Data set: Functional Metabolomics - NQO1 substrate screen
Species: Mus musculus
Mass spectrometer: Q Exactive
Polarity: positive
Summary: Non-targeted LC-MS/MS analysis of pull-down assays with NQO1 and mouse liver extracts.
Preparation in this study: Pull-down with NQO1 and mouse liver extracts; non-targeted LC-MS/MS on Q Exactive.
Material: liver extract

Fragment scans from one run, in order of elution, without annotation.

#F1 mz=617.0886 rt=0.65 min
545.1513	1
543.1502	4
299.0442	72
285.0667	6
284.0739	2
283.0703	100
277.0623	5
262.0905	1
261.0883	16
140.0684	4

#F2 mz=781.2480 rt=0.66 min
699.4642	1
543.1498	5
348.0708	1
283.0703	100
277.0638	5
261.0884	14
240.1091	2
239.1063	19
235.0202	1
136.0622	4

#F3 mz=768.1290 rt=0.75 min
428.0382	5
261.1273	100
243.1175	5
184.0972	4
159.0590	11
136.0620	20
132.0481	5
99.0556	4
88.0219	11
72.0448	3

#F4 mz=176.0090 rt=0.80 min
146.0071	11
137.0019	10
125.0108	5
116.0054	100
107.0001	71
97.9948	10
86.0037	3
76.9984	2

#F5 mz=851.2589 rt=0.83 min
484.1178	14
355.0754	60
235.0208	41
231.0438	100
211.0210	26
209.0060	9
199.0717	16
177.0332	63
131.0453	20
130.0504	23

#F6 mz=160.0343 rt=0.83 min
116.0055	9
107.0001	7
101.0599	5
82.0206	67
81.0173	100
80.0249	67
80.0208	21
79.0216	75
63.9983	2
60.0814	3

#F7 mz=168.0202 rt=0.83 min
150.9512	3
138.0184	89
131.0073	6
129.0131	29
108.0167	100
99.0114	23
90.0552	26
79.0216	10
78.0137	7
62.9905	3

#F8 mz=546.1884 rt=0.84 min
308.0917	34
239.1065	100
233.0594	11
179.0489	37
162.0224	23
144.0117	5
131.1183	4
130.0504	4
116.0167	3
76.0219	20

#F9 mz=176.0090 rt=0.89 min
146.0072	10
137.0019	11
125.0108	4
116.0055	100
107.0002	80
97.9948	10
86.0038	3
76.9985	3

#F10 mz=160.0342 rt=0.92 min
117.0031	2
116.0055	10
107.0002	9
82.0206	74
81.0173	100
80.0250	71
80.0208	23
79.0216	82
65.9941	3
63.9982	3

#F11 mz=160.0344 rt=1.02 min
118.0015	2
116.0055	11
107.0002	10
82.0206	70
81.0173	100
80.0249	69
80.0208	21
79.0216	79
65.9941	3
63.9983	3

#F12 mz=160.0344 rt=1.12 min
118.0018	2
116.0054	15
108.9963	2
107.0001	14
82.0206	72
81.0173	100
80.0249	73
80.0208	22
79.0215	81
65.9940	3

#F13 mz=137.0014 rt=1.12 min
125.0107	5
120.0020	3
116.0054	100
107.9897	3
107.0001	88
97.9948	13
95.0091	3
86.0038	25
76.9986	18
67.9934	3

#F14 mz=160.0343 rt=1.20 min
118.0018	3
117.0030	3
116.0055	21
107.0001	17
82.0206	69
81.0173	100
80.0250	69
80.0208	21
79.0216	79
63.9983	3

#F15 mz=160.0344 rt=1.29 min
117.0030	4
116.0055	35
107.0001	25
97.9949	4
82.0206	71
81.0173	100
80.0249	68
80.0208	21
79.0216	77
63.9982	4

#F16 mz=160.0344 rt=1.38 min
117.0033	6
116.0055	49
107.9977	6
107.0001	43
97.9949	7
82.0206	71
81.0173	100
80.0249	72
80.0208	23
79.0216	81

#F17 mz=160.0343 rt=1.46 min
117.0032	10
116.0055	71
107.9980	10
107.0001	52
97.9948	8
82.0206	67
81.0173	100
80.0249	69
80.0208	24
79.0216	82

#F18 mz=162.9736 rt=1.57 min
139.9457	4
120.9805	4
102.9705	9
85.0590	37
85.0298	6
84.9599	100
83.0215	5
83.0166	4
81.0173	7
79.0216	30

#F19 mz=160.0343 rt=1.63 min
117.0032	10
116.0055	83
107.9979	7
107.0002	65
97.9949	9
82.0206	69
81.0173	100
80.0249	70
80.0208	22
79.0216	78

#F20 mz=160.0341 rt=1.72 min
117.0030	12
116.0055	78
107.9978	8
107.0001	63
97.9947	10
82.0206	65
81.0173	100
80.0249	65
80.0208	19
79.0215	75

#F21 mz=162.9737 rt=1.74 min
162.9743	6
147.8086	3
139.9822	5
134.9785	3
117.0547	6
102.9707	8
85.0591	26
84.9600	100
81.0174	5
79.0216	29

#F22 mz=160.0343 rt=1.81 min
117.0032	12
116.0054	100
107.9978	12
107.0001	83
97.9948	14
82.0206	54
81.0173	77
80.0249	54
80.0208	19
79.0215	62

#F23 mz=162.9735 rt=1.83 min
139.9821	4
117.0546	5
102.9705	4
85.0591	24
85.0298	3
84.9599	100
83.0165	4
81.0171	3
79.0216	23
62.0370	2

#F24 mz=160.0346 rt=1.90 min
117.0033	13
116.0055	100
113.9639	11
107.0002	76
97.9948	11
82.0206	62
81.0173	93
80.0249	66
80.0208	20
79.0216	73

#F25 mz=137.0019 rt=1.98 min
125.0108	3
120.0017	3
116.0054	100
107.0001	75
97.9949	10
95.0090	5
86.0038	23
79.0215	3
76.9986	18
67.9934	3

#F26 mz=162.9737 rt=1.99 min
162.9741	4
142.8963	3
139.9827	4
109.9943	4
102.9704	4
85.0591	21
84.9599	100
79.0258	4
79.0216	20

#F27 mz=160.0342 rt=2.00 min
117.0032	18
116.0054	100
107.9978	10
107.0001	81
97.9948	10
82.0206	51
81.0173	71
80.0249	48
80.0208	16
79.0215	56

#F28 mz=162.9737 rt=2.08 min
162.9737	5
139.9826	6
117.0544	5
102.9704	14
85.0591	22
85.0363	2
85.0298	2
84.9599	100
79.0216	18

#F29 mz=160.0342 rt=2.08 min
117.0031	12
116.0054	100
107.9977	9
107.0001	71
97.9948	12
82.0206	50
81.0173	66
80.0249	47
80.0208	16
79.0215	54

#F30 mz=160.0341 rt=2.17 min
117.0032	14
116.0055	100
113.9639	15
107.0002	72
97.9948	14
82.0206	50
81.0173	72
80.0249	44
80.0208	16
79.0216	56

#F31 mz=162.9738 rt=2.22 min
162.9743	6
150.1694	3
139.9824	8
117.0547	7
102.9702	10
89.0602	3
85.0590	17
84.9600	100
79.0215	23
57.0704	5

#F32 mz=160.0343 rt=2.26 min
117.0032	21
116.0055	100
113.9640	12
107.0002	76
97.9949	11
82.0206	44
81.0174	63
80.0249	44
80.0208	13
79.0216	54

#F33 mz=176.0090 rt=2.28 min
150.9515	5
146.0072	10
137.0020	11
134.9787	2
134.9564	3
125.0108	6
116.0055	100
107.0002	77
97.9947	8
56.9654	3

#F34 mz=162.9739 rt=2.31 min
139.9825	8
134.9790	4
119.9999	4
117.0544	6
102.9705	6
85.0593	21
84.9600	100
79.0215	19

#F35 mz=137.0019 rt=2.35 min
125.0107	4
120.0017	3
116.0055	100
107.0002	75
97.9947	8
95.0858	2
95.0090	3
86.0038	19
76.9987	14
56.9653	3

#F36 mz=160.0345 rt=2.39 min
117.0032	16
116.0054	100
113.9638	14
107.0001	82
97.9948	13
82.0206	45
81.0173	65
80.0249	48
80.0208	16
79.0216	53

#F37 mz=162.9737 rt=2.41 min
162.9744	8
139.9819	7
117.0552	9
102.9709	9
85.0592	26
84.9600	100
83.0165	3
79.0216	30
69.0344	4
59.0611	3

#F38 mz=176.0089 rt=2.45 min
150.9510	6
146.0071	12
137.0019	11
134.9788	4
134.9565	4
125.0109	7
116.0055	100
107.0001	68
97.9947	9
56.9653	3

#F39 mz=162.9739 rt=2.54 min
162.9742	6
139.9822	5
117.0547	6
102.9707	6
89.0599	3
85.0592	21
84.9600	100
79.0216	20
57.0704	4

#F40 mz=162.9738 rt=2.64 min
162.9742	4
139.9828	4
117.0550	7
102.9705	12
89.0598	3
85.0592	18
84.9600	100
79.0216	25
77.9967	3
69.0341	4

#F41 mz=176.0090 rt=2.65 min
150.9515	5
146.0073	10
137.0019	9
134.9792	4
134.9559	4
125.0109	5
125.0027	3
116.0055	100
107.0002	71
97.9946	8

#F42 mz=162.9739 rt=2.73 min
140.0297	3
139.9825	9
117.0549	7
102.9706	9
101.0738	2
85.0592	17
84.9600	100
79.0216	19
69.0340	3

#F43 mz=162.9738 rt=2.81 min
162.9746	6
140.0305	4
139.9826	7
117.0551	8
102.9706	11
89.0600	4
85.0592	16
85.0289	3
84.9600	100
79.0215	16

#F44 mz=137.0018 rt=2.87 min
125.0108	6
120.0017	4
116.0055	100
107.0002	64
97.9947	9
95.0089	3
86.0038	21
81.0702	4
76.9986	15
67.9935	3

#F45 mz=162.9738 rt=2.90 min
162.9740	8
139.9820	5
117.0549	5
102.9706	8
89.0599	5
85.0591	21
84.9600	100
79.0215	23
69.9513	3
56.9651	3

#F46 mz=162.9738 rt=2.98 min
162.9741	4
139.9825	11
121.9572	4
117.0548	8
102.9705	10
89.0598	4
85.0592	20
84.9600	100
84.0017	3
79.0216	12

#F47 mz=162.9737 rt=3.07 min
162.9738	8
139.9825	15
131.0330	3
117.0553	5
102.9705	10
100.1070	4
85.0592	22
84.9600	100
79.0215	18
69.0339	4

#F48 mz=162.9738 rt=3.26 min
162.9740	7
140.0305	4
139.9826	11
116.9662	4
109.9937	4
102.9705	11
85.0591	15
84.9600	100
79.0216	21

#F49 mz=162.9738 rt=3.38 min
162.9745	6
139.9827	8
117.0550	7
116.9663	4
102.9706	8
85.0592	19
84.9600	100
79.0216	22

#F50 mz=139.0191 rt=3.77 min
125.0109	5
120.0016	3
116.0055	100
107.0002	84
97.9949	8
86.0038	19
79.0216	62
76.9986	10
61.0403	4
56.9654	78

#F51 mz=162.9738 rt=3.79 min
162.9742	5
145.0646	6
139.9826	16
121.9570	5
117.0547	9
102.9703	8
87.0017	8
85.0593	21
84.9599	100
79.0215	13

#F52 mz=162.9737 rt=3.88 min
140.0291	6
139.9822	25
117.0548	10
116.9665	8
102.9707	8
87.0018	10
85.0593	24
84.9600	100
79.0215	27
71.9757	6

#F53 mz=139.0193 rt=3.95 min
125.0110	5
120.0019	4
116.0055	100
107.0002	83
97.9948	10
86.0038	20
79.0215	50
76.9986	16
61.0401	3
56.9654	81

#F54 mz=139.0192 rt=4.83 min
125.0108	4
120.0019	4
116.0055	100
107.0002	81
97.9952	6
97.9913	5
86.0039	14
79.0216	48
76.9986	13
56.9654	98

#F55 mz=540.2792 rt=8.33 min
533.8151	4
522.2715	8
504.2637	11
484.3782	4
441.1887	4
403.7443	3
217.9081	4
149.9997	96
149.0078	10
148.0041	100

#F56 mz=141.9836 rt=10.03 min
118.9676	79
101.0034	87
100.9571	19
98.0135	64
95.0090	14
89.0084	30
87.0017	70
86.0038	100
77.9965	36
76.9986	63

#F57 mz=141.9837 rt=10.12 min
118.9675	98
101.0033	92
100.9571	24
98.0134	79
89.0083	42
87.0016	73
86.0038	100
77.9965	41
76.9986	70
56.9653	20

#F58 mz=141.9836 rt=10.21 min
118.9675	100
101.0033	83
100.9570	29
98.0135	76
89.0085	36
87.0017	62
86.0038	98
77.9965	35
76.9986	58
56.9654	20

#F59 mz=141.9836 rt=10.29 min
118.9675	86
101.0033	69
100.9568	24
98.0135	55
95.0091	19
89.0083	27
87.0016	66
86.0038	100
77.9964	34
76.9986	52

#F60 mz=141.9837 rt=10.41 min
118.9676	100
101.0034	94
100.9570	23
98.0136	64
95.0090	15
89.0084	31
87.0017	63
86.0038	91
77.9965	31
76.9986	49

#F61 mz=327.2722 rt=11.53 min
327.2723	47
309.2616	4
118.0321	10
97.1014	4
95.0857	3
95.0161	100
83.0859	3
81.0701	3
77.0057	46
69.0702	3

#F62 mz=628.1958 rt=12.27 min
371.1026	36
359.0295	19
355.0706	100
299.0618	41
285.0103	59
225.0434	25
223.0641	58
149.0454	12
91.0576	56
73.0472	59

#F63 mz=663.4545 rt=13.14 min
630.5641	6
607.3968	8
551.3282	29
495.2661	100
439.2034	85
383.1415	70
327.0792	39
251.0473	6
147.1163	7
57.0704	45

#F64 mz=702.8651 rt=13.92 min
430.9177	2
362.9275	11
328.7291	1
298.9901	1
294.9399	4
226.9519	100
158.9644	64
136.0361	1
90.9768	49
70.9836	1

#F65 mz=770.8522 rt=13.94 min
430.9136	4
362.9280	13
299.2697	1
294.9391	3
226.9519	100
158.9644	56
154.9505	1
90.9768	52
64.0240	1
56.9066	1

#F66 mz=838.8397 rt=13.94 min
449.6524	2
430.9157	7
362.9266	13
294.9399	4
226.9518	100
158.9644	53
101.9216	2
96.8883	2
90.9768	38

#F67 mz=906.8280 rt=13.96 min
653.6256	2
513.7043	2
430.9141	5
362.9268	13
294.9384	3
283.0727	2
226.9519	100
158.9644	45
90.9768	39
76.9586	2

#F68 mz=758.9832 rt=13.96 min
555.1008	1
554.0221	1
419.0458	10
351.0581	7
346.0035	1
283.0705	100
226.9535	1
184.0737	10
91.8851	1
90.9768	2

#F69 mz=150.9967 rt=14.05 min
141.9836	37
128.0194	25
118.9675	29
113.9639	80
112.9669	32
98.0138	51
89.0084	19
87.0042	100
78.0137	54
77.9990	43

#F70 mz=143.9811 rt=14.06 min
120.9651	23
102.9544	6
91.0280	15
88.0234	20
82.0227	6
80.0162	8
79.0182	100
70.0130	68
61.0078	8
56.9654	13

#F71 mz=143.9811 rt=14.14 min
120.9650	5
91.0280	14
88.0233	17
82.0228	8
80.0161	8
79.0182	100
71.0109	5
70.0130	72
61.0078	12
56.9653	13

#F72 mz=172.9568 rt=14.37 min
150.0145	100
149.9808	4
149.9407	22
132.0038	53
131.9301	22
130.9667	4
122.0195	59
104.0088	7
99.0035	8
90.9035	9

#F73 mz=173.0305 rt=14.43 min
173.0300	5
150.0144	100
149.9406	13
132.0038	54
131.9301	14
122.0194	63
113.9640	6
104.0088	7
99.0035	9
90.9034	6
